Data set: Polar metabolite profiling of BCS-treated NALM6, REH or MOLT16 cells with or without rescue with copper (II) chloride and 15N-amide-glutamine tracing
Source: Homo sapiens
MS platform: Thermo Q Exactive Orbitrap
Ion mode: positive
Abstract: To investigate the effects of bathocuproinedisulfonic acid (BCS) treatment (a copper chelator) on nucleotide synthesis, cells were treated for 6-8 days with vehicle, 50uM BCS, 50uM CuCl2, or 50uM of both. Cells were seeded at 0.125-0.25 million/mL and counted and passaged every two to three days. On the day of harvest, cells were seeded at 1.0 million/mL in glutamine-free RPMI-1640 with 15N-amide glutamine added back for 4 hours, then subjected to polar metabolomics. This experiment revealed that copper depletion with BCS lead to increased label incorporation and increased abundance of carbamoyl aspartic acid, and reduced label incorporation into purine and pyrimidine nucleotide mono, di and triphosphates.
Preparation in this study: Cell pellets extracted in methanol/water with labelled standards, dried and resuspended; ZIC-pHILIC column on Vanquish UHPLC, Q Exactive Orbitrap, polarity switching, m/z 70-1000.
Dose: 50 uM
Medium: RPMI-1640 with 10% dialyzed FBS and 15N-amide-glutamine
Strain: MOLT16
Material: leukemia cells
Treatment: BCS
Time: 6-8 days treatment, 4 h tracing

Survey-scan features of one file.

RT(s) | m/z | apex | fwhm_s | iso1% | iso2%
447 | 319.064 | 5.5e5 | 34 | - | -
447 | 344.057 | 4.4e5 | 57 | - | -
447 | 155.034 | 3.7e5 | 25 | - | -
447 | 341.046 | 1.7e5 | 6 | - | -
447 | 174.998 | 1.3e5 | 6 | - | -
448 | 113.035 | 3.7e5 | 13 | - | -
448 | 228.050 | 3.4e5 | 25 | - | -
448 | 149.044 | 3.1e5 | 20 | - | -
448 | 263.090 | 2.8e5 | 19 | - | -
448 | 786.159 | 2.2e5 | 15 | - | -
448 | 229.154 | 1.4e5 | 20 | - | -
448 | 151.097 | 1.2e5 | 15 | - | -
450 | 156.074 | 9.5e5 | 6 | - | -
450 | 265.079 | 9.3e5 | 22 | - | -
450 | 381.044 | 3.9e5 | 13 | - | -
450 | 173.045 | 3.8e5 | 23 | - | -
450 | 183.029 | 3.1e5 | 20 | - | -
450 | 141.018 | 3.0e5 | 25 | - | -
450 | 365.117 | 1.7e5 | 41 | - | -
450 | 389.030 | 1.7e5 | 22 | - | -
450 | 203.056 | 1.5e5 | 28 | - | -
450 | 194.113 | 1.4e5 | 10 | - | -
450 | 147.092 | 1.4e5 | 63 | - | -
450 | 128.107 | 1.1e5 | 41 | - | -
450 | 71.013 | 1.0e5 | 13 | - | -
451 | 289.072 | 5.2e5 | 23 | - | -
451 | 169.061 | 4.9e5 | 20 | - | -
451 | 291.081 | 3.9e5 | 39 | - | -
451 | 228.062 | 3.7e5 | 15 | - | -
451 | 113.023 | 2.8e5 | 28 | - | -
451 | 227.183 | 2.5e5 | 89 | - | -
451 | 555.110 | 2.2e5 | 19 | - | -
451 | 279.070 | 2.2e5 | 29 | - | -
451 | 302.242 | 2.1e5 | 13 | - | -
451 | 380.154 | 1.9e5 | 26 | - | -
451 | 233.113 | 1.9e5 | 66 | - | -
451 | 421.036 | 1.9e5 | 7 | - | -
451 | 309.226 | 1.8e5 | 37 | - | -
451 | 251.185 | 1.6e5 | 37 | - | -
451 | 366.074 | 1.5e5 | 38 | - | -
451 | 198.186 | 1.5e5 | 54 | - | -
451 | 221.065 | 1.5e5 | 16 | - | -
451 | 200.184 | 1.4e5 | 63 | - | -
451 | 301.065 | 1.4e5 | 22 | - | -
451 | 457.303 | 1.4e5 | 9 | - | -
451 | 260.087 | 1.4e5 | 16 | - | -
451 | 386.167 | 1.3e5 | 20 | - | -
451 | 209.154 | 1.3e5 | 19 | - | -
451 | 91.054 | 1.3e5 | 12 | - | -
451 | 101.071 | 1.2e5 | 28 | - | -
451 | 313.142 | 1.1e5 | 25 | - | -
451 | 310.058 | 9.9e4 | 13 | - | -
453 | 321.128 | 8.8e5 | 23 | 16 | -
453 | 308.133 | 8.6e5 | 31 | 22 | -
453 | 147.044 | 7.8e5 | 15 | - | -
453 | 206.102 | 5.8e5 | 19 | - | -
453 | 144.096 | 3.5e5 | 15 | - | -
453 | 173.082 | 3.2e5 | 16 | - | -
453 | 85.028 | 2.4e5 | 104 | - | -
453 | 346.087 | 1.6e5 | 13 | - | -
453 | 129.092 | 1.5e5 | 15 | - | -
453 | 419.074 | 1.5e5 | 16 | - | -
453 | 499.067 | 1.4e5 | 10 | - | -
453 | 547.128 | 1.3e5 | 13 | - | -
453 | 360.031 | 1.1e5 | 15 | - | -
454 | 156.075 | 9.4e5 | 10 | - | -
454 | 119.049 | 7.9e5 | 15 | - | -
454 | 383.137 | 6.2e5 | 31 | 23 | -
454 | 379.106 | 3.3e5 | 25 | - | -
454 | 143.034 | 2.6e5 | 29 | - | -
454 | 172.133 | 2.4e5 | 120 | - | -
454 | 185.045 | 2.0e5 | 28 | - | -
454 | 318.117 | 1.5e5 | 19 | - | -
454 | 199.145 | 1.3e5 | 118 | - | -
454 | 281.139 | 1.1e5 | 13 | - | -
454 | 73.028 | 9.7e4 | 22 | - | -
456 | 227.055 | 9.5e5 | 26 | - | -
456 | 390.119 | 6.7e5 | 29 | - | -
456 | 209.044 | 3.8e5 | 29 | - | -
456 | 366.137 | 2.9e5 | 20 | - | -
456 | 399.145 | 2.9e5 | 23 | - | -
456 | 118.065 | 2.5e5 | 20 | - | -
456 | 453.173 | 2.2e5 | 13 | - | -
456 | 451.119 | 1.8e5 | 32 | - | -
456 | 399.069 | 1.7e5 | 9 | - | -
456 | 193.090 | 1.4e5 | 13 | - | -
456 | 123.079 | 1.2e5 | 10 | - | -
456 | 257.089 | 1.1e5 | 12 | - | -
457 | 301.031 | 3.5e5 | 25 | - | -
457 | 87.044 | 1.8e5 | 25 | - | -
457 | 409.116 | 1.7e5 | 35 | - | -
457 | 245.193 | 1.1e5 | 19 | - | -
459 | 197.045 | 8.8e5 | 26 | - | -
459 | 153.066 | 6.4e5 | 19 | - | -
459 | 367.048 | 3.8e5 | 29 | - | -
459 | 285.070 | 3.3e5 | 77 | - | -
459 | 263.094 | 1.8e5 | 28 | - | -
459 | 366.052 | 1.7e5 | 26 | - | -
459 | 198.076 | 1.3e5 | 15 | - | -
459 | 181.050 | 1.1e5 | 12 | - | -
459 | 365.090 | 9.8e4 | 19 | - | -
460 | 150.076 | 4.8e5 | 28 | - | -
460 | 164.067 | 2.3e5 | 54 | - | -
460 | 290.098 | 1.6e5 | 22 | - | -
460 | 301.052 | 1.4e5 | 40 | - | -
460 | 348.102 | 1.3e5 | 6 | - | -
460 | 242.175 | 9.0e4 | 7 | - | -
462 | 389.118 | 3.0e5 | 34 | - | -
462 | 302.086 | 2.9e5 | 31 | - | -
462 | 326.083 | 1.3e5 | 16 | - | -
463 | 322.102 | 2.2e5 | 47 | - | -
463 | 304.102 | 1.5e5 | 44 | - | -
463 | 320.107 | 1.2e5 | 38 | - | -
464 | 390.102 | 2.4e5 | 53 | - | -
464 | 275.074 | 1.8e5 | 31 | - | -
464 | 130.159 | 1.1e5 | 13 | - | -
466 | 126.055 | 3.4e5 | 40 | - | -
466 | 246.108 | 1.4e5 | 19 | - | -
467 | 258.060 | 8.3e5 | 66 | 11 | -
467 | 224.059 | 5.0e5 | 19 | - | -
467 | 286.054 | 4.8e5 | 19 | - | -
467 | 160.133 | 3.2e5 | 19 | - | -
467 | 231.061 | 2.3e5 | 19 | - | -
467 | 580.068 | 2.2e5 | 26 | - | -
467 | 194.085 | 1.8e5 | 61 | - | -
467 | 384.102 | 1.5e5 | 63 | - | -
467 | 551.109 | 1.1e5 | 7 | - | -
467 | 275.099 | 1.1e5 | 9 | - | -
467 | 166.050 | 1.1e5 | 16 | - | -
467 | 297.100 | 1.0e5 | 7 | - | -
469 | 146.118 | 6.9e5 | 16 | - | -
469 | 289.054 | 5.7e5 | 25 | - | -
469 | 242.066 | 3.3e5 | 38 | - | -
469 | 426.124 | 2.7e5 | 23 | - | -
469 | 415.155 | 2.1e5 | 21 | - | -
469 | 343.073 | 2.0e5 | 32 | - | -
469 | 257.026 | 1.9e5 | 15 | - | -
469 | 367.133 | 1.4e5 | 21 | - | -
469 | 273.107 | 1.1e5 | 18 | - | -
470 | 260.076 | 7.7e5 | 64 | - | -
470 | 318.078 | 7.6e5 | 19 | - | -
470 | 162.040 | 7.3e5 | 41 | - | -
470 | 319.112 | 3.4e5 | 23 | - | -
470 | 431.093 | 3.1e5 | 72 | - | -
470 | 329.047 | 2.7e5 | 19 | - | -
470 | 302.135 | 1.4e5 | 13 | - | -
470 | 495.136 | 1.1e5 | 13 | - | -
470 | 120.070 | 1.1e5 | 18 | - | -
470 | 172.117 | 8.7e4 | 10 | - | -
472 | 296.096 | 8.6e5 | 82 | - | -
472 | 400.097 | 6.1e5 | 13 | - | -
472 | 171.040 | 4.7e5 | 63 | - | -
472 | 261.060 | 3.2e5 | 44 | - | -
472 | 311.107 | 2.9e5 | 32 | - | -
472 | 345.091 | 1.9e5 | 31 | - | -
472 | 194.118 | 1.5e5 | 40 | - | -
472 | 352.122 | 1.3e5 | 19 | - | -
472 | 170.118 | 1.3e5 | 45 | - | -
472 | 334.052 | 1.1e5 | 12 | - | -
472 | 182.045 | 1.0e5 | 6 | - | -
473 | 246.000 | 5.8e5 | 32 | - | -
473 | 89.035 | 4.4e5 | 18 | - | -
473 | 317.096 | 3.6e5 | 63 | - | -
473 | 318.128 | 1.3e5 | 16 | - | -
473 | 219.057 | 1.2e5 | 32 | - | -
473 | 123.100 | 1.0e5 | 38 | - | -
473 | 233.065 | 1.0e5 | 16 | - | -
473 | 252.096 | 1.0e5 | 16 | - | -
473 | 306.100 | 1.0e5 | 10 | - | -
475 | 359.107 | 8.8e5 | 22 | 14 | -
475 | 236.014 | 5.3e5 | 31 | - | -
475 | 157.033 | 1.7e5 | 21 | - | -
475 | 789.614 | 1.3e5 | 26 | - | -
475 | 124.039 | 1.2e5 | 38 | - | -
475 | 406.096 | 1.1e5 | 21 | - | -
475 | 196.028 | 1.1e5 | 31 | - | -
475 | 352.320 | 1.0e5 | 10 | - | -
476 | 296.071 | 2.1e5 | 29 | - | -
476 | 568.085 | 2.0e5 | 34 | - | -
476 | 663.068 | 1.7e5 | 13 | - | -
476 | 379.085 | 1.7e5 | 18 | - | -
476 | 222.061 | 1.6e5 | 22 | - | -
476 | 122.070 | 1.3e5 | 13 | - | -
476 | 110.024 | 1.3e5 | 22 | - | -
476 | 430.144 | 1.1e5 | 21 | - | -
476 | 240.098 | 1.0e5 | 12 | - | -
478 | 379.097 | 2.1e5 | 19 | - | -
478 | 385.127 | 2.0e5 | 7 | - | -
478 | 329.004 | 1.4e5 | 57 | - | -
478 | 334.075 | 1.2e5 | 10 | - | -
478 | 251.185 | 1.2e5 | 26 | - | -
478 | 444.124 | 1.2e5 | 15 | - | -
478 | 369.091 | 1.1e5 | 15 | - | -
478 | 313.142 | 9.7e4 | 7 | - | -
479 | 379.133 | 1.5e5 | 41 | - | -
479 | 319.093 | 1.5e5 | 18 | - | -
479 | 138.076 | 1.4e5 | 54 | - | -
479 | 292.065 | 1.3e5 | 18 | - | -
479 | 344.096 | 1.2e5 | 25 | - | -
481 | 144.066 | 5.8e5 | 48 | - | -
